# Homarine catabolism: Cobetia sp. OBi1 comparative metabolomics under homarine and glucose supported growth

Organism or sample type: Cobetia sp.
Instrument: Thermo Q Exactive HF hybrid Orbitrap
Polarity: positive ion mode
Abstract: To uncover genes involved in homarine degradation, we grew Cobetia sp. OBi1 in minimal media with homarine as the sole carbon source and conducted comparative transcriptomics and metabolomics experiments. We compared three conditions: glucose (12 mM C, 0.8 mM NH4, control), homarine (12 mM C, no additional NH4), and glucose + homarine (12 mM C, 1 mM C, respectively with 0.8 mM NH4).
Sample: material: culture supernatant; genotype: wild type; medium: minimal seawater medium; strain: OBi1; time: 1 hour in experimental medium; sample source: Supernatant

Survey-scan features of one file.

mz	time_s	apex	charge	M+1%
148.112	374	3.1e4	-	-
371.093	374	2.4e4	-	-
84.045	374	2.2e4	-	-
70.041	374	2.2e4	-	-
334.311	374	2.1e4	-	-
97.992	374	1.9e4	-	-
324.077	375	1.4e5	-	-
151.087	375	3.3e4	-	-
166.087	375	2.1e4	-	-
198.186	375	2.0e4	-	-
122.061	375	1.8e4	-	-
186.197	375	1.8e4	-	-
258.280	376	2.8e4	-	-
449.338	376	2.8e4	-	-
153.091	376	1.9e4	-	-
340.349	377	2.6e4	-	-
180.102	377	2.4e4	-	-
97.065	377	2.3e4	-	-
236.074	377	2.2e4	-	-
144.081	377	2.2e4	-	-
171.138	377	2.1e4	-	-
339.088	377	2.0e4	-	-
215.089	377	1.9e4	-	-
97.052	377	1.9e4	-	-
188.092	378	1.2e5	-	-
105.045	378	7.8e4	-	-
216.114	378	4.7e4	-	-
126.055	378	3.1e4	-	-
175.098	378	2.3e4	-	-
304.285	378	1.8e4	-	-
182.191	378	1.6e4	-	-
420.215	379	2.3e4	-	-
129.103	379	2.0e4	-	-
165.991	379	1.7e4	-	-
180.113	379	1.6e4	-	-
721.508	379	2.2e4	-	-
219.048	379	1.7e4	-	-
297.050	380	1.3e5	-	-
134.118	380	5.2e4	-	-
428.276	380	2.0e4	-	-
62.983	380	1.9e4	-	-
216.095	380	1.8e4	-	-
153.066	380	1.7e4	-	-
163.076	381	6.1e4	-	-
680.481	381	3.1e4	-	-
136.062	381	2.7e4	-	-
140.107	381	2.5e4	-	-
127.062	381	2.5e4	-	-
174.113	381	2.4e4	-	-
344.299	381	2.4e4	-	-
310.311	381	2.3e4	-	-
663.455	381	2.0e4	-	-
140.062	381	2.0e4	-	-
124.040	382	1.2e5	-	-
286.118	382	3.1e4	-	-
185.165	382	3.0e4	-	-
126.078	382	3.0e4	-	-
128.107	382	2.6e4	-	-
113.046	382	2.1e4	-	-
133.064	383	3.2e4	-	-
213.065	383	2.0e4	-	-
370.963	383	2.0e4	-	-
88.051	384	5.2e4	-	-
89.060	384	2.1e4	-	-
164.971	384	1.8e4	-	-
259.997	385	2.4e4	-	-
158.097	385	2.2e4	-	-
297.192	385	2.1e4	-	-
223.977	386	6.9e4	-	-
117.114	386	2.1e4	-	-
123.085	386	1.7e4	-	-
292.015	387	1.2e5	-	-
127.074	387	6.3e4	-	-
312.230	387	3.3e4	-	-
126.078	387	3.0e4	-	-
178.108	387	2.8e4	-	-
431.385	387	2.3e4	-	-
105.045	388	9.0e4	-	-
218.970	388	5.1e4	-	-
141.984	388	2.7e4	-	-
243.207	388	2.5e4	-	-
213.124	388	1.9e4	-	-
133.134	388	1.8e4	-	-
178.098	388	1.8e4	-	-
230.248	389	1.1e5	-	-
457.069	389	4.7e4	-	-
286.160	389	3.7e4	-	-
202.217	389	2.9e4	-	-
314.148	389	2.7e4	-	-
165.103	389	2.3e4	-	-
155.118	389	2.2e4	-	-
241.004	389	2.0e4	-	-
289.177	389	1.7e4	-	-
169.002	389	1.7e4	-	-
189.114	390	2.8e4	-	-
186.113	390	2.7e4	-	-
93.058	390	2.6e4	-	-
227.861	390	2.5e4	-	-
291.113	390	2.1e4	-	-
159.031	390	1.7e4	-	-
